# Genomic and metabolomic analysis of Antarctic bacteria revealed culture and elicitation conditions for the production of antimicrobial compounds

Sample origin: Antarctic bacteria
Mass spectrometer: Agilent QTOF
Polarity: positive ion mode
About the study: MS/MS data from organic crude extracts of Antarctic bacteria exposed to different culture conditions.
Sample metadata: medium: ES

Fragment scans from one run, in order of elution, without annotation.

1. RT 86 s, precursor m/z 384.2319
      m/z abundance
-------------------
   55.009        81
   55.050        62
   58.952        71
   73.022        28
   77.030        57
   87.034        19
   91.043        55
   92.047        21
   95.001        30
  100.061        44
  105.055        49
  112.098        37
  120.863        16
  129.054        39
  145.054        23
  150.956        52
  153.041        40
  166.051        37
  168.956        33
  169.057        17
  183.900        33
  189.046        14
  196.051        11
  204.061        51
  204.807        12
  366.831       100

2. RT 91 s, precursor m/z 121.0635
      m/z abundance
-------------------
   50.009       100
   51.016       100
   53.933        19
   56.019         5
   66.028        10
   75.019         3
   77.029        23

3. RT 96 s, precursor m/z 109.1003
      m/z abundance
-------------------
   50.013        20
   51.019        29
   55.933       100
   62.014        27
   77.045         7

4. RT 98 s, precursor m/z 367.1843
      m/z abundance
-------------------
   51.032         9
   55.065         3
   65.050        12
   69.060        10
   77.054       100
   78.057        15
   92.067        15
   93.085         3
   94.084         5
   96.095         3
  104.069         3
  105.086         3
  117.064        17
  119.083        27
  122.056         4
  125.062         4
  143.090         3
  144.083        30
  148.080         4
  154.099         2
  170.058         3
  173.119         2
  185.072         4
  204.112         3
  220.127         3
  221.137         2
  293.162         3

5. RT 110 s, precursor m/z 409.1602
      m/z abundance
-------------------
   54.986        75
   70.065        49
   95.083        69
  133.085        43
  135.075        75
  146.090        51
  152.070        24
  166.075       100
  168.048        46
  207.098        26
  228.080        20
  231.869         7
  291.109        35

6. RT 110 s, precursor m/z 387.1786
      m/z abundance
-------------------
   53.038         6
   55.052         3
   65.039         2
   69.032         3
   75.045         2
   77.038        55
   78.043         2
   79.054        44
   80.054         5
   91.053        11
  103.053        27
  105.069       100
  106.073        12
  119.045         3
  267.766         2

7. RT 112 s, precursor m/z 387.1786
      m/z abundance
-------------------
   51.016         3
   65.030         5
   77.030        53
   78.033         4
   79.046        48
   80.049         4
   91.042         6
   92.048         2
   93.057         3
  103.042        25
  104.046         3
  105.059       100
  106.062         9

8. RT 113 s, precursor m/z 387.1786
      m/z abundance
-------------------
   51.015         3
   53.031         3
   65.031         6
   77.030        40
   78.033         3
   79.046        36
   91.043         6
  103.042        20
  105.058       100
  106.060         7

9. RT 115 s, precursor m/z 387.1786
      m/z abundance
-------------------
   51.017         3
   77.029        35
   78.034         4
   79.045        31
   91.042         6
  103.043        18
  105.058       100
  106.060        10

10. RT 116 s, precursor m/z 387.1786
      m/z abundance
-------------------
   51.018         4
   65.033         4
   69.025         4
   77.030        46
   79.046        37
   91.044         8
   92.047         3
   93.058         3
  103.044        20
  104.048         3
  105.059       100
  106.061        10

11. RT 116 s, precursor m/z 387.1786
      m/z abundance
-------------------
   53.031         3
   69.027         3
   77.030        46
   78.033         5
   79.045        38
   80.049         2
   91.042         8
   93.058         3
  103.042        17
  104.047         2
  105.058       100
  106.061         5

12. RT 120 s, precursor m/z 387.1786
      m/z abundance
-------------------
   51.033         4
   65.050         2
   77.052        39
   78.057         3
   79.067        46
   91.069         6
  103.072        19
  104.076         4
  105.089       100
  106.091         7
  119.068         3

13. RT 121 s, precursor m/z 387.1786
      m/z abundance
-------------------
   51.018         4
   53.031         4
   65.031         3
   77.030        33
   78.035         4
   79.046        33
   80.047         3
  103.043        13
  105.059       100
  106.061        12

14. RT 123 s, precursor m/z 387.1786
      m/z abundance
-------------------
   50.008         3
   51.016         4
   55.012         2
   73.021         3
   77.030        44
   78.032         8
   79.045        61
   80.049         2
   91.043         9
  103.042        23
  104.048         4
  105.058       100
  106.061         9

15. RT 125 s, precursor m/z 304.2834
      m/z abundance
-------------------
   55.050        10
   56.043        69
   57.039        21
   57.064       100
   58.059        13
   60.036        11
   69.065        10
   70.056        19
   74.051        31
   88.065        18

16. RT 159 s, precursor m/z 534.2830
      m/z abundance
-------------------
   51.016         2
   55.048        13
   56.051         4
   57.026         3
   61.020         2
   65.033         3
   69.026        14
   77.028         3
   79.044        12
   83.040        10
   85.017         6
   91.043        12
   93.061         7
  103.043         4
  105.059       100
  106.060         4
  117.053         5
  119.037         4
  121.053         7
  129.059         3
  147.091         4

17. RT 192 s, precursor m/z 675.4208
      m/z abundance
-------------------
   53.005        24
   55.057         5
   69.033        88
   83.048        72
   85.026        48
   87.049        12
   93.070        63
  119.047        60
  119.084        83
  122.066       100
  243.099        49
  387.438        47
